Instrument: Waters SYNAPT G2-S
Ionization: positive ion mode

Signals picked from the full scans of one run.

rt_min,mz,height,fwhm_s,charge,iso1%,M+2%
4.69,288.015,1.1e3,9,-,-,-
4.69,316.919,1.1e3,9,-,-,-
4.69,404.998,1.0e3,5,-,-,-
4.69,392.905,9.8e2,6,-,-,-
4.69,574.935,9.0e2,7,-,-,-
4.69,604.776,8.3e2,9,-,-,-
4.69,813.832,7.4e2,6,-,-,-
4.69,514.871,6.4e2,8,-,-,-
4.69,519.900,5.9e2,6,-,-,-
4.69,800.728,5.5e2,10,-,-,-
4.69,476.960,5.3e2,8,-,-,-
4.69,486.835,5.1e2,7,-,-,-
4.69,576.934,5.0e2,5,-,-,-
4.69,250.982,4.9e2,5,-,-,-
4.71,715.853,2.5e3,5,1,19,66
4.71,610.849,2.0e3,6,-,-,-
4.71,695.813,1.6e3,18,1,13,-
4.71,301.908,1.5e3,7,-,-,-
4.71,770.889,1.5e3,14,1,26,-
4.71,296.029,1.0e3,7,-,-,-
4.71,766.736,8.7e2,13,-,-,-
4.71,597.837,7.3e2,14,-,-,-
4.71,806.797,7.0e2,5,-,-,-
4.71,372.830,6.9e2,4,-,-,-
4.71,470.805,6.3e2,10,-,-,-
4.71,808.801,6.1e2,4,-,-,-
4.71,218.944,5.7e2,6,-,-,-
4.71,570.780,4.9e2,9,-,-,-
4.72,789.794,1.9e3,13,-,-,-
4.72,666.758,1.3e3,12,1,14,77
4.72,791.791,1.1e3,12,-,-,-
4.72,414.897,9.1e2,6,-,-,-
4.72,504.802,8.0e2,9,-,-,-
4.72,612.850,8.0e2,10,-,-,-
4.72,672.912,7.7e2,9,-,-,-
4.72,708.829,6.6e2,6,-,-,-
4.72,798.729,6.0e2,12,-,-,-
4.74,482.118,2.3e3,13,-,-,-
4.74,602.776,5.9e2,9,-,-,-
4.74,564.813,4.9e2,11,-,-,-
4.76,568.781,7.7e2,12,-,-,-
4.76,772.889,7.7e2,12,-,-,-
4.77,514.830,6.0e2,16,-,-,-
4.81,238.913,2.4e3,15,-,-,-
4.84,346.878,1.1e3,6,-,-,-
4.87,140.937,7.8e2,13,-,-,-
4.87,612.807,6.6e2,15,-,-,-
4.92,602.779,4.9e2,8,-,-,-
4.94,764.734,1.3e3,4,-,-,-
4.96,658.831,1.7e3,3,-,-,-
4.96,392.905,1.4e3,5,-,-,-
4.96,791.795,9.1e2,8,-,-,-
4.96,178.873,7.9e2,5,-,-,-
4.96,380.982,7.2e2,5,-,-,-
4.96,596.842,6.5e2,11,-,-,-
4.96,294.929,4.9e2,7,-,-,-
4.96,483.133,4.7e2,5,-,-,-
4.97,560.856,1.7e3,6,-,-,-
4.97,462.880,1.6e3,6,-,-,-
4.97,212.068,1.5e3,7,-,-,-
4.97,293.030,9.6e2,12,-,-,-
4.97,216.978,9.4e2,6,-,-,-
4.97,562.853,8.3e2,3,-,-,-
4.97,444.161,7.8e2,8,1,33,-
4.97,823.797,6.2e2,3,-,-,-
4.97,193.998,5.5e2,6,-,-,-
4.97,541.951,4.8e2,9,-,-,-
4.99,179.982,8.7e2,11,-,-,-
4.99,627.848,6.8e2,5,-,-,-
4.99,821.799,6.0e2,4,-,-,-
4.99,723.828,5.8e2,4,-,-,-
4.99,464.876,5.2e2,7,-,-,-
5.01,625.848,8.3e2,7,-,-,-
5.01,242.079,7.0e2,9,-,-,-
5.01,268.299,5.1e2,13,-,-,-
5.03,368.898,6.9e2,6,-,-,-
5.03,284.331,6.3e2,13,1,19,-
5.04,182.058,2.2e3,9,1,9,-
5.04,690.843,1.8e3,10,1,14,50
5.04,239.138,1.6e3,5,-,-,-
5.04,279.110,1.0e3,8,-,-,-
5.04,202.936,6.5e2,14,-,-,-
5.06,458.470,1.4e3,13,1,36,-
5.06,486.502,1.0e3,11,1,33,-
5.06,250.035,6.7e2,8,-,-,-
5.06,137.071,5.4e2,11,-,-,-
5.06,705.128,5.4e2,12,1,71,69
5.08,514.533,1.5e3,14,-,-,-
5.08,205.998,9.1e2,13,-,-,-
5.08,212.079,8.8e2,7,-,-,-
5.08,271.059,6.1e2,5,-,-,-
5.08,837.842,4.8e2,8,-,-,-
5.09,262.164,1.9e3,7,-,-,-
5.09,145.049,1.7e3,7,-,-,-
5.09,511.899,1.4e3,13,-,-,-
5.09,779.148,1.1e3,10,1,63,57
5.09,674.870,1.0e3,9,-,-,-
5.09,513.898,5.8e2,11,-,-,-
5.09,227.128,5.4e2,8,-,-,-
5.09,684.200,5.3e2,20,1,57,57
5.09,124.087,4.8e2,9,-,-,-
5.11,348.930,2.1e3,13,1,9,30
5.11,241.154,1.8e3,13,1,22,-
5.11,104.070,7.0e2,8,-,-,-
5.11,240.268,6.6e2,12,-,-,-
5.11,188.128,6.5e2,10,-,-,-
5.11,676.868,5.1e2,8,-,-,-
5.11,758.217,5.0e2,12,-,-,-
5.11,209.117,4.9e2,14,-,-,-
5.14,213.098,2.5e3,5,-,-,-
5.14,144.102,2.5e3,8,1,12,-
5.14,248.149,2.0e3,10,1,14,-
5.14,241.155,1.9e3,10,1,20,-
5.14,325.139,1.1e3,11,-,-,-
5.14,340.102,1.1e3,11,-,-,-
5.14,228.145,1.1e3,6,-,-,-
5.14,489.916,1.0e3,11,-,-,-
5.14,576.977,8.0e2,9,-,-,-
5.14,255.073,7.5e2,7,-,-,-
5.14,186.087,5.6e2,10,-,-,-
5.14,251.037,5.4e2,10,-,-,-
5.14,138.055,5.1e2,7,-,-,-
5.14,157.097,4.7e2,10,-,-,-
5.16,539.020,1.9e3,10,1,15,22
5.16,163.977,1.4e3,9,-,-,-
5.16,326.947,1.2e3,13,-,-,-
5.16,451.961,1.1e3,10,1,16,24
5.16,416.041,1.0e3,5,-,-,-
5.16,701.992,8.5e2,11,1,18,-
5.16,378.085,8.0e2,5,-,-,-
5.16,378.057,6.0e2,9,-,-,-
5.16,181.133,5.0e2,6,-,-,-
5.16,153.138,4.9e2,5,-,-,-
5.17,130.086,2.5e3,8,-,-,-
5.17,341.026,1.2e3,12,-,-,-
5.17,273.075,7.5e2,4,-,-,-
5.17,164.071,5.6e2,11,-,-,-
5.19,108.011,2.5e3,13,-,-,-
5.19,414.005,2.2e3,9,1,13,-
5.19,288.990,1.1e3,10,-,-,-
5.19,376.050,6.5e2,9,-,-,-
5.19,245.149,6.0e2,15,-,-,-
5.19,811.031,5.3e2,8,-,-,-
5.19,136.075,5.0e2,11,-,-,-
5.21,127.039,1.6e3,19,1,11,-
5.21,141.066,8.7e2,20,-,-,-
5.21,128.018,7.5e2,16,-,-,-
5.21,212.103,7.2e2,9,-,-,-
5.21,240.054,6.3e2,14,-,-,-
5.21,848.988,5.5e2,11,-,-,-
5.21,166.072,5.5e2,9,-,-,-
5.21,163.968,5.3e2,5,-,-,-
5.23,204.134,7.8e2,4,-,-,-
5.23,130.049,7.5e2,6,-,-,-
5.23,658.894,7.3e2,3,-,-,-
5.23,398.032,6.7e2,10,-,-,-
5.23,293.063,6.6e2,12,-,-,-
5.23,435.988,5.5e2,4,-,-,-
5.23,158.091,4.7e2,3,-,-,-
5.24,332.956,2.5e3,3,-,-,-
5.24,705.379,1.0e3,8,1,38,-
5.24,363.009,9.7e2,4,-,-,-
5.24,190.024,9.4e2,6,-,-,-
5.24,148.004,8.8e2,5,-,-,-
5.24,325.052,8.7e2,5,-,-,-
5.24,411.161,7.5e2,10,-,-,-
5.24,264.998,5.5e2,4,-,-,-
5.24,311.160,5.4e2,7,-,-,-
5.26,211.069,1.8e3,6,-,-,-
5.26,513.970,1.6e3,4,-,-,-
5.26,398.984,1.6e3,3,-,-,-
5.26,514.533,1.2e3,6,-,-,-
5.26,249.025,1.2e3,5,-,-,-
5.26,300.946,1.0e3,5,-,-,-
5.26,136.940,9.8e2,4,-,-,-
5.26,562.991,9.4e2,4,-,-,-
5.26,239.101,9.2e2,4,-,-,-
5.26,458.472,9.1e2,6,-,-,-
5.26,162.014,6.7e2,6,-,-,-
5.26,251.137,6.1e2,15,-,-,-
5.26,486.502,5.8e2,6,-,-,-
5.26,240.269,5.0e2,4,-,-,-
5.28,120.966,2.5e3,6,-,-,-
5.28,344.984,2.3e3,8,-,-,-
5.28,261.082,1.7e3,4,-,-,-
5.28,347.034,1.6e3,8,-,-,-
5.28,366.974,1.5e3,10,-,-,-
5.28,644.995,1.4e3,5,-,-,-
5.28,306.986,1.2e3,4,-,-,-
5.28,262.981,1.2e3,6,-,-,-
5.28,726.995,1.1e3,4,-,-,-
5.28,203.053,9.8e2,6,-,-,-
5.28,546.955,7.8e2,4,-,-,-
5.28,800.952,6.5e2,5,-,-,-
5.28,464.951,6.4e2,6,-,-,-
5.28,276.093,6.1e2,7,-,-,-
5.28,218.087,5.7e2,8,-,-,-
5.28,703.984,5.4e2,6,-,-,-
5.28,326.019,4.8e2,5,-,-,-
5.29,841.981,1.6e3,12,-,-,-
